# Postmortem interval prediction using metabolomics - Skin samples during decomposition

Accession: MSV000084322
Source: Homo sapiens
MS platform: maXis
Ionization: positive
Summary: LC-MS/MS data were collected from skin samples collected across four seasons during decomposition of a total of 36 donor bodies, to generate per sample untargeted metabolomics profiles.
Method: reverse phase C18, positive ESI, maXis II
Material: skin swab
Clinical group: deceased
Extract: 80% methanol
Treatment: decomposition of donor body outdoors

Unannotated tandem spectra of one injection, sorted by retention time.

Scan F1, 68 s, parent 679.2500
#Mass	Abundance
184.9623	7.59
247.0847	12.95
285.0522	4.02
295.9355	5.65
307.1394	6.85
336.9845	7.89
337.1011	74.71
338.1142	21.88
338.7065	2.08
339.0867	12.05
339.1378	2.98
340.8865	2.08
343.1559	5.21
364.9960	5.80
365.1312	100.00
366.1029	9.23
366.1396	22.17
378.1141	8.63
454.9326	4.46
597.9574	6.55

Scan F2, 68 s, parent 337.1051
#Mass	Abundance
151.0656	7.93
273.0816	6.70
334.7307	5.82
337.1099	100.00

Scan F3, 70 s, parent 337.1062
#Mass	Abundance
255.0665	100.00

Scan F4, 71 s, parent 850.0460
#Mass	Abundance
237.9210	12.79
237.9510	16.74
245.9180	7.87
268.0054	14.76
295.9366	12.99
298.9325	8.47
319.9383	8.66
320.9222	6.30
337.9362	9.45
338.1679	11.81
339.9260	10.24
357.0216	7.09
388.9946	6.70
406.8847	8.27
431.8935	8.47
450.9496	10.24
451.9392	7.28
452.9522	8.86
472.9343	9.84
483.0698	9.45
497.0707	6.49
543.8765	11.81
563.9134	7.48
565.3887	7.68
609.3213	9.45
666.0883	6.30
675.9880	11.42
712.9247	7.48
765.9657	13.39
807.7480	9.64
807.8702	9.45
807.9875	100.00
808.9009	6.49
808.9574	9.06
808.9964	11.22
850.0406	21.85

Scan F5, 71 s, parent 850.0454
#Mass	Abundance
245.9368	5.94
289.9458	9.31
291.9105	6.93
292.9229	6.93
299.9156	4.36
309.9686	9.31
318.9215	6.93
319.9372	16.24
322.9387	11.29
398.3673	6.34
491.7443	6.93
523.9415	5.15
543.9308	7.92
563.9280	7.32
563.9694	4.36
583.9708	7.53
635.9604	6.54
675.9811	12.48
766.9024	5.55
807.6788	4.36
807.9160	23.96
807.9995	100.00
808.1249	9.31
808.8914	5.94
808.9930	13.66
809.0572	11.88
812.7647	5.35
813.1795	4.36
824.3180	4.95
850.0398	42.97

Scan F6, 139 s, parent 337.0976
#Mass	Abundance
151.0948	9.62
274.1327	6.99
334.8987	3.94
337.1020	100.00

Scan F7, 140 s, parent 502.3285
#Mass	Abundance
130.0855	67.04
211.0749	19.31
220.1134	55.70
220.1469	47.75
291.0994	43.17
298.1382	46.58
308.2025	54.54
352.2351	100.00
353.2374	50.00
397.2734	60.25
437.2357	52.29
440.2425	59.08
484.3224	45.46

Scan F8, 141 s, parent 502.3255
#Mass	Abundance
145.0548	100.00
246.1609	40.78
247.0815	47.36
261.0826	30.25
264.1506	71.06
264.1783	44.72
309.2062	64.45
315.1112	68.39
396.2431	36.83
441.3125	84.22

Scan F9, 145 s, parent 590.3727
#Mass	Abundance
207.8282	6.06
307.1284	14.84
316.1025	5.15
337.0956	13.94
352.2237	16.37
387.1770	16.06
393.2979	10.91
396.2403	10.00
396.2661	11.21
405.0234	10.91
408.1933	14.25
409.0917	15.15
485.3315	14.84
590.3771	100.00

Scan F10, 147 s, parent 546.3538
#Mass	Abundance
136.9338	9.95
220.1339	9.95
257.0835	15.73
264.1659	12.50
276.1036	9.72
307.1475	11.57
308.2099	8.80
337.1077	100.00
338.0858	8.56
338.1158	17.82
338.7063	2.78
357.2346	13.89
393.2166	7.87
396.2574	11.11
435.0935	13.89
443.2239	5.79
546.3520	59.03

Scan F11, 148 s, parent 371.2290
#Mass	Abundance
89.0591	24.82
117.0939	15.19
133.0621	15.55
133.0874	100.00
167.0639	16.30
170.0582	22.96
177.1109	100.00
185.0171	12.22
213.8205	22.22
221.1413	25.56
239.1426	39.62
242.1512	8.52
282.8445	13.33
283.1539	14.44
283.1801	26.66
283.2609	13.33
327.0310	11.85
327.2126	20.74
328.7834	4.82
328.9216	8.15
349.0430	15.55
369.2791	7.41
371.2337	99.61

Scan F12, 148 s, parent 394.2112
#Mass	Abundance
171.0756	16.60
175.1248	10.85
238.0036	17.96
391.9437	6.78
394.2162	100.00

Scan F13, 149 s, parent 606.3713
#Mass	Abundance
109.0649	10.08
194.1055	16.92
225.0282	7.60
234.1425	9.12
245.1549	13.31
250.1601	14.06
253.0869	9.70
279.0912	6.08
294.1931	6.27
323.1233	6.27
337.1284	13.12
338.2232	17.11
339.2222	8.37
350.2126	7.79
352.2336	7.42
355.1447	7.03
365.0743	7.60
365.1067	9.12
371.1806	5.70
382.1996	6.46
382.2282	6.65
389.1179	7.60
393.2875	7.03
394.2565	9.31
412.2553	6.27
426.2739	10.46
438.2561	6.27
470.2792	12.36
509.2360	8.75
516.8943	11.03
525.2767	6.27
527.2878	7.98
590.3826	8.37
600.9081	8.56
604.4647	7.23
606.3693	100.00

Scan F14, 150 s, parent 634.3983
#Mass	Abundance
203.1081	4.85
236.9862	6.16
246.1273	3.43
246.1694	2.93
248.1842	4.95
249.0978	4.65
261.0865	6.46
290.1981	8.79
323.1530	3.84
334.1962	3.84
337.0501	5.66
337.1003	9.59
352.1773	4.34
352.2374	3.53
353.2242	4.04
365.0932	4.95
365.1508	5.35
373.1431	5.45
378.2603	4.54
396.1900	3.53
396.2604	16.06
397.2617	5.25
410.3136	3.64
425.1717	3.23
440.2873	17.88
441.2497	4.75
442.2876	3.74
481.2562	5.15
484.2931	5.05
498.2826	5.86
499.1304	3.84
528.0941	3.94
528.2767	5.35
528.3355	8.79
556.2993	3.43
634.3987	100.00

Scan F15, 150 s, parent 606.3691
#Mass	Abundance
171.0876	11.93
180.9769	13.99
181.0407	6.88
235.0826	15.37
251.1297	14.45
261.1135	6.65
291.1245	12.16
324.9651	9.41
337.1179	8.48
338.1124	11.24
339.2099	10.32
349.1398	6.42
355.1691	11.47
363.0578	11.47
364.2032	8.03
365.0963	13.54
365.1382	23.17
366.1689	15.37
368.2281	8.48
369.1339	11.93
391.0415	4.82
409.0918	11.01
527.2757	7.34
542.1880	6.88
556.9687	7.11
563.1663	7.80
588.3602	5.96
603.0930	6.19
604.3337	10.32
606.3714	100.00

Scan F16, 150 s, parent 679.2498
#Mass	Abundance
163.0767	9.26
181.0455	5.36
193.7979	2.17
199.0401	8.11
212.7547	7.09
225.8960	6.37
269.0759	10.42
313.1548	4.92
323.1133	4.92
334.1720	4.63
337.1076	68.90
338.1069	14.76
348.1442	7.09
365.1375	100.00
366.0826	7.81
366.1457	31.40
367.1666	2.89
404.9151	3.76
423.1658	5.93
426.1491	3.76
484.2884	7.24
487.2273	2.60
506.4675	3.47
677.4197	5.36
679.2562	4.20

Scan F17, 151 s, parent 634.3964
#Mass	Abundance
116.0821	7.95
151.0323	6.35
176.1190	1.82
220.1505	7.72
223.0622	5.33
264.1769	7.60
291.0868	5.68
293.1005	4.77
304.2043	6.92
308.2071	4.20
319.1563	2.61
323.1268	10.33
324.1268	5.45
330.9583	1.93
337.0938	2.04
352.2326	4.54
353.2428	5.90
365.1381	5.33
396.2007	3.18
396.2416	13.84
440.1830	4.54
440.2870	13.96
442.2788	5.90
442.3893	1.48
484.2608	9.08
484.3067	9.53
485.1512	3.86
486.2924	4.20
529.3428	5.33
536.3806	5.11
573.3673	4.43
575.0706	2.27
632.4089	1.93
634.3966	100.00

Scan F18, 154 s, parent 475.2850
#Mass	Abundance
133.0803	27.15
134.0918	17.36
177.0973	7.58
221.1245	9.29
309.1628	11.00
327.2078	15.16
328.2137	8.31
371.2078	5.13
384.1454	9.05
415.1887	27.88
415.2474	100.00
415.9353	2.69
416.2133	9.29
416.2604	39.11
417.2586	8.56
453.1988	13.70

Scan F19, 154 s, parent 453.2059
#Mass	Abundance
181.0329	17.65
207.0744	17.65
237.9205	6.25
285.0917	18.38
291.0640	19.12
298.1006	13.23
400.1595	12.87
404.1935	13.96
451.1115	12.50
451.1986	28.32
453.2068	100.00

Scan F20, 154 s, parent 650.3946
#Mass	Abundance
192.1229	5.40
192.9937	3.51
220.1295	7.70
306.1794	7.03
323.0909	6.08
335.1145	3.11
336.9984	5.27
337.0536	5.54
337.1048	83.64
337.3678	6.89
338.0987	9.05
338.2168	10.94
339.2165	6.22
350.0955	9.46
394.2428	6.08
416.2497	4.73
421.2609	6.89
426.2735	7.03
427.2641	7.16
430.2234	4.73
430.2772	6.22
470.2585	4.46
470.3080	6.76
471.3045	3.65
485.3095	4.73
489.2259	5.00
521.5335	2.97
650.3943	100.00

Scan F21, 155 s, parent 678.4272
#Mass	Abundance
163.0802	5.64
202.1391	3.90
232.1364	6.51
246.1779	8.03
264.1783	9.22
292.2087	4.34
335.0219	4.23
337.1052	23.97
337.9535	4.77
338.0531	7.27
338.0969	8.57
338.1664	5.64
339.1619	5.86
343.0991	4.77
343.1732	5.10
352.2145	5.21
365.1406	67.14
366.1065	5.86
366.1421	14.75
396.1942	5.42
396.2368	9.11
396.2628	10.63
397.2187	6.84
398.2348	4.23
440.2406	8.14
440.3065	10.96
443.2451	4.77
469.0988	5.31
484.2686	4.77
484.3101	8.25
484.3329	7.92
528.3305	5.31
529.3365	13.12
533.2869	4.88
572.3156	5.53
678.4270	100.00

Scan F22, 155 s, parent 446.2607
#Mass	Abundance
103.0366	15.87
104.0184	4.79
131.0541	16.47
131.0699	11.98
133.0842	20.06
173.0770	15.56
177.1119	9.58
198.1697	13.48
221.1282	16.77
235.1052	14.97
277.8476	3.29
279.1295	8.69
279.1956	6.29
297.1381	13.17
381.1798	9.28
384.1432	9.88
406.1443	8.39
415.2477	15.87
429.1096	11.98
429.1621	10.48
429.2337	100.00
430.1909	20.06
430.2295	43.70
444.3215	10.18
446.2541	76.95

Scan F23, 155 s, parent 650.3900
#Mass	Abundance
179.1106	4.15
180.0747	3.65
181.0420	1.64
226.1314	2.52
277.0801	2.70
312.1196	2.83
315.1211	2.45
317.1283	3.08
332.1554	3.59
333.0917	3.52
335.9216	1.38
337.1037	100.00
337.1630	3.14
337.2850	2.89
337.9945	3.52
338.0451	1.13
338.1018	18.81
339.1129	1.76
341.6746	1.07
343.1074	3.78
365.1370	4.72
366.1473	3.65
376.1342	3.78
382.2486	2.33
426.2722	3.71
562.3047	1.38
648.4129	1.07
650.3923	22.27

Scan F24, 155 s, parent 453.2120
#Mass	Abundance
217.1072	18.47
223.1302	14.51
251.0578	12.40
287.0735	8.44
321.1194	13.45
347.1355	7.12
377.1458	12.14
393.2004	30.08
394.2238	10.55
410.1824	10.03
426.1555	3.17
451.2101	100.00

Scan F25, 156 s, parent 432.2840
#Mass	Abundance
89.0621	6.60
133.0489	12.29
133.0887	7.84
177.0887	7.68
177.1207	29.49
178.1053	4.92
179.0161	5.07
193.1184	4.61
195.0717	5.38
221.1371	6.76
233.0757	6.60
239.1512	10.60
283.1218	5.84
284.1942	6.76
295.0702	7.84
327.1791	11.98
327.2055	7.84
329.2128	2.92
341.1904	9.37
352.1763	9.83
371.2476	7.68
411.0573	3.69
412.8152	3.99
414.2355	4.76
415.2005	23.35
415.2553	100.00
415.4600	8.91
415.7414	2.76
416.2327	18.43
416.2486	18.59
417.2531	5.68
430.1770	6.45
430.2701	3.69
432.2862	63.28

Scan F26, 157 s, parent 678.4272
#Mass	Abundance
149.0536	5.22
163.0580	8.83
163.0788	11.89
164.0646	11.35
209.0925	11.17
239.0882	3.78
243.0985	2.70
299.1383	3.06
315.1168	7.03
337.0971	54.05
338.1035	17.83
341.1474	8.47
365.0874	18.02
365.1366	100.00
366.0996	13.88
366.1294	20.18
367.0741	7.03
379.0415	7.21
438.1605	9.37
440.2916	8.47
441.3330	6.49
453.0873	5.58
485.3315	4.14
528.2440	4.32
595.0986	5.94
616.3495	8.47
617.3817	12.79
661.2192	5.04
678.4266	25.05

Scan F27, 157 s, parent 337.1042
#Mass	Abundance
336.9788	6.58
336.9995	12.98
337.0286	12.79
337.0712	29.44
337.1100	100.00
337.1555	4.39

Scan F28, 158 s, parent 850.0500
#Mass	Abundance
125.0631	19.70
189.0695	11.68
245.9396	12.16
267.1274	9.49
299.9226	11.92
329.9832	11.19
391.0570	18.74
391.9324	9.49
407.0375	9.74
411.9268	9.74
412.8586	12.16
444.2644	9.49
458.1561	5.35
480.9370	8.76
501.0181	5.35
511.0490	15.09
534.1802	10.95
543.9618	10.46
563.9501	7.79
610.3221	6.32
627.1278	10.46
645.9864	6.57
655.9779	7.79
675.9825	17.76
677.1732	8.51
693.9946	12.41
765.9384	7.79
777.9066	8.51
807.6585	7.30
807.8113	10.22
807.8879	6.57
807.9848	100.00
808.9916	14.60
809.4038	10.71
810.0068	14.11
850.0379	36.99

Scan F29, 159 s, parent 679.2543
#Mass	Abundance
274.1164	5.38
327.1356	2.46
336.9875	3.38
337.1064	38.26
338.0165	5.99
338.1044	12.90
338.1547	2.46
339.1933	7.22
344.1944	3.07
349.1592	2.30
361.2270	2.30
363.1459	7.53
365.0834	14.59
365.1358	100.00
365.2181	7.53
366.1292	25.66
367.1189	8.60
367.1868	7.22
368.1069	1.84
369.2102	11.98
396.2529	5.53
423.1178	6.30
448.1671	3.38
481.2377	7.84
544.2568	3.69
660.3954	3.38
677.3599	6.30

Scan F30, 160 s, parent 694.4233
#Mass	Abundance
222.2276	4.63
232.1610	7.09
306.0699	9.54
338.2014	11.99
352.2518	12.54
377.1396	10.90
382.1981	6.81
382.2438	17.98
422.0798	11.99
505.1777	11.44
515.1821	14.17
519.2228	16.35
661.3900	4.63
691.1694	9.54
692.3198	9.81
694.4148	100.00
